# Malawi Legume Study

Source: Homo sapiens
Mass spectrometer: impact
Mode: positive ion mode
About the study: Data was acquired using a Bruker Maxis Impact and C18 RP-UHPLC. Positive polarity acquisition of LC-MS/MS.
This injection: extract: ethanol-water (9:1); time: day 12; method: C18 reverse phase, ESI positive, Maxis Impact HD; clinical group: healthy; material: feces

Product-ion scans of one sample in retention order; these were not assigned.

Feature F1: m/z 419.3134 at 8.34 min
{"peaks": [[80.949, 3], [83.018, 3], [85.096, 4], [127.147, 3], [130.056, 3], [155.008, 11], [156.079, 3], [163.038, 5], [164.996, 3], [181.051, 5], [286.265, 4], [323.145, 3], [331.252, 3], [343.170, 3], [361.069, 3], [381.304, 3], [384.000, 3], [419.312, 100]]}

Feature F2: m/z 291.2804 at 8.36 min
{"peaks": [[107.085, 10], [109.077, 6], [150.119, 8], [191.092, 5], [201.040, 9], [220.867, 8], [226.870, 6], [230.870, 5], [242.246, 5], [276.261, 9], [291.278, 100]]}

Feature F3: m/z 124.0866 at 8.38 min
{"peaks": [[83.059, 5], [124.088, 100]]}

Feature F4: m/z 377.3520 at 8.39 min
{"peaks": [[80.947, 4], [119.086, 6], [133.972, 5], [177.157, 5], [179.100, 5], [194.039, 5], [269.336, 6], [347.336, 8], [357.127, 4], [359.338, 12], [359.658, 6], [360.146, 5], [360.347, 6], [368.659, 5], [375.193, 4], [375.248, 4], [375.358, 5], [377.353, 100]]}

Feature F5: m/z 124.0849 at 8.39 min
{"peaks": [[109.070, 2], [116.974, 6], [124.087, 100]]}

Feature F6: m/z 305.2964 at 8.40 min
{"peaks": [[80.051, 4], [123.041, 7], [123.090, 11], [123.117, 5], [136.095, 4], [163.904, 4], [168.009, 4], [249.064, 8], [262.076, 6], [294.216, 6], [303.273, 6], [305.297, 100]]}

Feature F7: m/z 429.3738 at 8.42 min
{"peaks": [[109.099, 4], [121.030, 7], [145.050, 5], [158.105, 8], [165.090, 8], [167.065, 5], [175.117, 5], [183.121, 7], [211.156, 4], [226.955, 6], [301.258, 5], [303.268, 5], [370.308, 5], [392.346, 5], [411.365, 24], [427.260, 7], [427.307, 14], [429.372, 100]]}

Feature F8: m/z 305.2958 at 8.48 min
{"peaks": [[80.938, 7], [121.071, 4], [122.085, 5], [123.089, 19], [124.076, 3], [131.073, 3], [135.081, 8], [136.099, 3], [161.075, 4], [162.913, 5], [163.904, 5], [191.152, 4], [286.794, 3], [290.270, 7], [303.200, 3], [305.294, 100]]}

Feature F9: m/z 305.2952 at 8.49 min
{"peaks": [[80.950, 1], [83.082, 2], [115.963, 2], [121.075, 1], [122.085, 2], [123.090, 16], [124.088, 2], [135.089, 2], [139.987, 2], [150.093, 2], [162.984, 1], [199.138, 2], [206.165, 2], [224.131, 2], [270.052, 2], [290.244, 2], [290.281, 2], [305.296, 100]]}

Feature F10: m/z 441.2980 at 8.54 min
{"peaks": [[151.048, 6], [158.963, 3], [162.909, 3], [165.088, 3], [202.142, 5], [224.877, 4], [266.109, 3], [287.157, 4], [288.916, 5], [295.134, 4], [299.262, 6], [390.210, 4], [401.253, 4], [412.318, 3], [439.193, 7], [439.332, 5], [439.418, 4], [441.300, 100]]}

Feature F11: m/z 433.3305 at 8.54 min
{"peaks": [[133.099, 5], [157.100, 6], [163.039, 4], [181.049, 6], [185.885, 4], [219.992, 4], [226.960, 9], [243.219, 6], [293.160, 4], [373.188, 6], [399.225, 8], [414.344, 4], [414.387, 8], [415.371, 4], [430.458, 6], [431.130, 4], [431.287, 5], [433.327, 100]]}

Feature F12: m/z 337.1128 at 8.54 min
{"peaks": [[111.117, 67], [121.073, 67], [123.080, 53], [170.907, 53], [210.959, 50], [221.198, 64], [237.054, 58], [251.116, 44], [287.067, 69], [309.901, 58], [317.295, 100], [318.300, 67], [319.286, 56], [327.922, 47], [335.201, 67], [335.241, 44], [335.318, 58]]}
